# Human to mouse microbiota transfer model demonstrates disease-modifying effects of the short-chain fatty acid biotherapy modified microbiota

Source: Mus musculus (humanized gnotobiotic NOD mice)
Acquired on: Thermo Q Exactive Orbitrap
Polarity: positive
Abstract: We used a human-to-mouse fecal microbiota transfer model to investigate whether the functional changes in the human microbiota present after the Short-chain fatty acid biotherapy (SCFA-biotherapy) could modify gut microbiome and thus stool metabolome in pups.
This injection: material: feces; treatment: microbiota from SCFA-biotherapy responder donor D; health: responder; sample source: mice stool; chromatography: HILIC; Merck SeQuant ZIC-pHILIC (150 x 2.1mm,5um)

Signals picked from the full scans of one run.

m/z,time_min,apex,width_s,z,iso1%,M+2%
211.058,13.54,1.6e6,33,-,-,-
143.082,13.54,1.3e6,16,-,-,-
295.127,13.54,1.2e6,17,-,-,-
273.145,13.56,5.0e6,23,-,-,-
177.598,13.56,1.4e6,16,-,-,-
660.780,13.56,1.3e6,26,-,-,-
308.120,13.57,4.9e6,13,-,-,-
407.166,13.57,4.7e6,22,1,18,-
296.161,13.57,4.6e6,16,1,16,-
304.163,13.57,2.2e6,14,-,-,-
358.162,13.57,1.5e6,21,-,-,-
272.161,13.57,1.3e6,18,-,-,-
202.119,13.59,1.4e6,19,-,-,-
181.061,13.59,1.1e6,9,-,-,-
168.101,13.60,1.6e6,5,-,-,-
239.140,13.62,5.5e6,14,-,-,-
364.148,13.62,5.1e6,20,-,-,-
304.149,13.62,4.4e6,36,-,-,-
364.199,13.62,3.6e6,19,-,-,-
397.245,13.63,1.9e6,26,-,-,-
377.155,13.63,1.8e6,21,-,-,-
221.639,13.63,1.2e6,25,-,-,-
436.241,13.63,1.2e6,25,-,-,-
303.119,13.65,4.9e6,25,1,16,-
212.041,13.65,4.2e6,19,-,-,-
399.137,13.65,1.6e6,16,-,-,-
326.172,13.65,1.4e6,21,-,-,-
252.034,13.65,1.2e6,22,-,-,-
399.177,13.65,1.1e6,65,-,-,-
95.060,13.66,2.1e6,9,-,-,-
335.162,13.66,1.4e6,15,-,-,-
367.189,13.66,1.1e6,18,-,-,-
168.054,13.68,1.9e6,10,-,-,-
384.213,13.68,1.5e6,19,-,-,-
168.096,13.68,1.2e6,10,-,-,-
190.059,13.69,1.9e6,16,-,-,-
288.122,13.71,4.0e6,34,-,-,-
164.092,13.71,3.4e6,22,-,-,-
376.172,13.71,3.1e6,29,-,-,-
348.071,13.71,1.8e6,15,-,-,-
252.145,13.71,1.4e6,15,-,-,-
135.056,13.71,1.3e6,37,-,-,-
244.130,13.71,1.1e6,25,-,-,-
245.125,13.72,2.6e6,20,-,-,-
150.077,13.72,2.2e6,16,-,-,-
360.071,13.72,2.0e6,19,-,-,-
294.182,13.72,1.4e6,14,-,-,-
176.056,13.74,3.6e6,19,-,-,-
168.065,13.74,2.1e6,9,-,-,-
168.100,13.74,2.0e6,5,-,-,-
316.115,13.74,1.9e6,16,-,-,-
168.050,13.74,1.9e6,9,-,-,-
341.184,13.74,1.8e6,26,-,-,-
509.262,13.74,1.3e6,14,-,-,-
132.066,13.75,4.0e6,15,-,-,-
198.038,13.75,3.1e6,15,-,-,-
240.098,13.75,2.5e6,24,-,-,-
138.055,13.75,2.4e6,17,-,-,-
198.077,13.75,2.3e6,18,-,-,-
365.106,13.75,1.3e6,73,-,-,-
250.074,13.75,1.1e6,15,-,-,-
124.087,13.75,1.1e6,23,-,-,-
310.101,13.75,1.1e6,28,-,-,-
169.074,13.77,2.9e6,19,-,-,-
332.132,13.77,2.5e6,35,-,-,-
458.189,13.77,2.3e6,21,-,-,-
187.108,13.77,2.3e6,18,-,-,-
560.712,13.77,1.2e6,14,-,-,-
308.036,13.77,1.1e6,23,-,-,-
305.135,13.78,5.3e6,30,-,-,-
210.040,13.78,2.6e6,15,-,-,-
254.114,13.78,1.8e6,25,-,-,-
217.106,13.78,1.1e6,17,-,-,-
188.067,13.78,1.1e6,24,-,-,-
184.072,13.80,3.0e6,22,-,-,-
121.069,13.80,2.5e6,14,-,-,-
300.168,13.80,2.4e6,15,-,-,-
168.092,13.80,2.0e6,18,-,-,-
145.098,13.80,1.2e6,21,-,-,-
309.129,13.80,1.2e6,5,-,-,-
214.072,13.81,3.6e6,38,-,-,-
287.088,13.81,1.5e6,16,-,-,-
350.171,13.81,1.1e6,8,-,-,-
314.135,13.83,2.1e6,10,-,-,-
145.109,13.83,1.2e6,41,-,-,-
433.205,13.83,1.2e6,13,-,-,-
351.228,13.84,1.6e6,19,-,-,-
375.152,13.84,1.4e6,15,-,-,-
226.119,13.84,1.2e6,12,-,-,-
417.200,13.86,2.3e6,22,-,-,-
283.165,13.87,1.8e6,18,-,-,-
316.088,13.87,1.1e6,16,-,-,-
192.087,13.89,2.2e6,15,-,-,-
230.114,13.89,1.9e6,19,-,-,-
312.155,13.89,1.4e6,15,-,-,-
329.132,13.89,1.4e6,23,-,-,-
398.203,13.89,1.3e6,5,-,-,-
403.194,13.89,1.1e6,15,-,-,-
309.181,13.90,3.5e6,15,-,-,-
322.176,13.90,2.4e6,21,-,-,-
